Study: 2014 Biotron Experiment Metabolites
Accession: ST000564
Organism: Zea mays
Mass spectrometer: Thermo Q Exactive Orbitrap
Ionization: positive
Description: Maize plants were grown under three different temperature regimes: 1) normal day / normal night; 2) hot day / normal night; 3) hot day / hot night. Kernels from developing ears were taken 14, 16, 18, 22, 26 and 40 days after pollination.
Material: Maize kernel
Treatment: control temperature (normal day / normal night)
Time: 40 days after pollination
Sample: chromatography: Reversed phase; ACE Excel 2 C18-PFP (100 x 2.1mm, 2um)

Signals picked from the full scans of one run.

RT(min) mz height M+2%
11.27 311.2217 8.0e4 -
11.29 99.0560 7.6e5 -
11.29 70.0132 1.8e5 -
11.29 132.0354 6.8e4 -
11.30 89.5072 7.6e5 -
11.31 90.5074 1.1e5 -
11.31 122.5623 7.2e4 -
11.32 82.0227 2.7e5 -
11.32 90.5075 1.2e5 -
11.32 294.2426 7.5e4 -
11.33 111.5196 1.7e5 -
11.34 70.0132 2.0e5 -
11.35 82.0229 2.7e5 -
11.35 91.0282 3.1e5 -
11.36 83.5176 1.2e5 -
11.36 122.5625 7.1e4 -
11.36 90.5075 1.6e5 -
11.37 70.0132 1.8e5 -
11.37 99.0145 7.4e4 -
11.37 122.5833 7.8e4 -
11.39 102.0074 2.4e5 -
11.39 102.0568 9.2e4 -
11.39 122.5115 7.4e4 -
11.40 102.0747 1.2e5 -
11.40 215.1644 1.1e5 -
11.41 102.0621 2.3e5 -
11.41 102.0459 2.2e5 -
11.41 73.5325 1.3e5 -
11.41 83.5177 9.6e4 -
11.41 122.5626 7.0e4 -
11.42 130.5221 1.0e5 -
11.43 110.5225 7.5e5 -
11.43 102.0234 2.1e5 -
11.43 122.5329 7.3e4 -
11.44 352.2459 9.0e4 -
11.44 89.5073 7.7e5 -
11.44 91.0283 3.0e5 -
11.44 102.0128 1.0e5 -
11.44 112.5202 7.7e4 -
11.45 102.0621 2.2e5 -
11.45 82.0228 2.5e5 -
11.45 104.5326 1.2e5 -
11.45 99.0146 7.1e4 -
11.46 114.5589 1.4e5 -
11.46 90.5075 1.1e5 -
11.46 70.0133 1.8e5 -
11.46 102.0611 1.7e5 -
11.47 102.0558 1.0e5 -
11.47 83.0412 6.9e4 -
11.48 268.1888 7.5e4 -
11.48 122.5440 7.3e4 -
11.49 229.1993 1.8e5 -
11.49 73.5325 1.1e5 -
11.49 90.5075 1.1e5 -
11.49 102.0120 8.6e4 -
11.50 158.1544 3.1e5 -
11.50 102.0562 8.5e4 -
11.50 132.0355 8.3e4 -
11.51 102.0621 2.2e5 -
11.51 89.5073 6.8e5 -
11.51 122.5839 7.2e4 -
11.52 149.0237 8.3e4 -
11.52 223.0970 7.7e4 -
11.53 186.1857 4.5e5 -
11.53 225.1967 1.7e5 -
11.53 247.1786 1.7e5 -
11.53 251.1816 1.5e5 -
11.53 102.0071 2.1e5 -
11.54 70.0133 1.3e5 -
11.54 112.5203 7.3e4 -
11.55 269.2115 1.1e5 -
11.55 102.0623 2.2e5 -
11.55 83.5177 9.2e4 -
11.56 70.0133 1.4e5 -
11.57 102.0459 2.4e5 -
11.57 102.0613 1.9e5 -
11.57 122.5626 8.0e4 -
11.59 336.2511 9.0e4 -
11.60 122.5834 6.8e4 -
11.61 279.0941 4.2e5 -
11.61 337.1468 7.4e4 -
11.61 301.0755 1.7e5 -
11.62 177.1644 1.2e5 -
11.62 73.5326 1.1e5 -
11.63 70.0133 1.7e5 -
11.63 90.5076 1.4e5 -
11.63 122.5441 7.6e4 -
11.63 245.1753 7.5e4 -
11.64 82.0230 2.5e5 -
11.64 83.5177 1.0e5 -
11.64 167.0784 8.0e4 -
11.64 102.0560 7.6e4 -
11.65 89.5074 6.5e5 -
11.65 195.1385 8.4e4 -
11.66 343.2963 2.1e5 -
11.66 102.0627 1.2e5 -
11.66 73.5326 1.1e5 -
11.66 213.1493 7.0e4 -
11.67 365.2781 1.2e5 -
11.67 90.5076 1.0e5 -
11.68 89.5074 6.1e5 -
11.68 338.2677 1.8e5 -
11.68 316.2854 9.2e4 -
11.68 102.0563 8.9e4 -
11.70 102.0616 2.0e5 -
11.70 172.0704 1.3e5 -
11.70 205.1227 2.2e5 -
11.70 223.1333 1.3e5 -
11.71 89.5073 6.1e5 -
11.72 262.1785 2.7e5 -
11.72 240.1961 1.8e5 -
11.72 102.0133 8.8e4 -
11.72 127.1122 3.8e5 -
11.72 102.0748 1.4e5 -
11.73 109.1019 2.9e5 -
11.73 90.5075 1.3e5 -
11.73 104.5327 1.1e5 -
11.75 102.0624 1.9e5 -
11.75 137.1329 8.9e4 -
11.75 102.0566 8.1e4 -
11.76 102.0074 1.9e5 -
11.76 295.2269 1.2e5 -
11.76 73.5325 9.8e4 -
11.77 109.0230 5.2e5 -
11.77 255.1594 7.1e4 -
11.78 89.5073 6.1e5 -
11.78 313.2374 1.2e5 -
11.78 226.1278 8.9e4 -
11.79 331.2486 5.9e5 4
11.79 353.2305 3.9e5 -
11.79 205.6146 1.9e5 -
11.79 82.0230 2.3e5 -
11.79 557.1663 8.4e4 -
11.80 110.5225 6.6e5 -
11.80 269.2114 9.2e4 -
11.81 73.5325 1.2e5 -
11.81 83.5177 9.7e4 -
11.81 104.5326 8.6e4 -
11.82 520.3408 1.0e5 -
11.83 321.2041 9.8e4 -
11.84 307.1884 9.9e4 -
11.85 659.4155 9.8e4 -
11.85 132.0355 7.8e4 -
11.87 102.0615 1.8e5 -
11.87 83.5176 7.1e4 -
11.87 73.5325 9.7e4 -
11.88 89.5073 5.5e5 -
11.89 110.5224 5.7e5 -
11.89 102.0234 1.9e5 -
11.89 73.5325 9.4e4 -
11.89 102.0619 1.8e5 -
11.89 70.0133 1.4e5 -
11.89 102.0122 7.9e4 -
11.91 113.0364 1.3e5 -
11.92 81.5185 3.2e5 -
11.92 82.0229 2.3e5 -
11.92 90.5075 1.2e5 -
11.93 110.5225 6.1e5 -
11.93 89.5073 5.8e5 -
11.94 194.1184 7.5e4 -
11.94 132.0355 7.1e4 -
11.95 309.1312 1.5e5 -
11.95 305.2090 1.1e5 -
11.95 83.0411 7.0e4 -
11.96 83.0809 6.9e4 -
11.97 81.5184 2.9e5 -
11.97 350.2305 1.7e5 -
11.98 89.5074 5.7e5 -
11.98 83.0608 2.5e5 -
11.98 274.2746 2.0e5 -
11.98 102.0623 1.7e5 -
11.98 83.5177 8.9e4 -
12.01 269.2114 1.2e5 -
12.01 265.1049 1.2e5 -
12.01 188.0621 1.1e5 -
12.02 214.0899 7.4e4 -
12.02 73.5325 1.1e5 -
12.02 112.5202 8.5e4 -
12.03 110.5225 5.7e5 -
12.03 89.5073 5.4e5 -
12.03 113.0603 7.7e4 -
12.04 132.0355 8.8e4 -
12.04 171.1025 8.2e4 -
12.04 230.2480 9.9e4 -
12.04 153.0914 6.8e4 -
12.06 81.5185 2.5e5 -
12.08 83.5176 8.3e4 -
12.10 316.2848 4.2e5 -
12.10 298.2742 1.4e5 -
12.10 338.2672 9.5e5 -
12.10 90.5074 1.1e5 -
12.11 218.6463 7.4e4 -
12.11 83.0817 6.8e4 -
12.12 226.9515 2.1e5 -
12.13 104.5326 7.8e4 -
12.14 110.5225 5.7e5 -
12.14 70.0132 1.3e5 -
12.14 123.5467 8.2e4 -
12.14 83.0528 7.0e4 -
12.16 82.0229 2.0e5 -
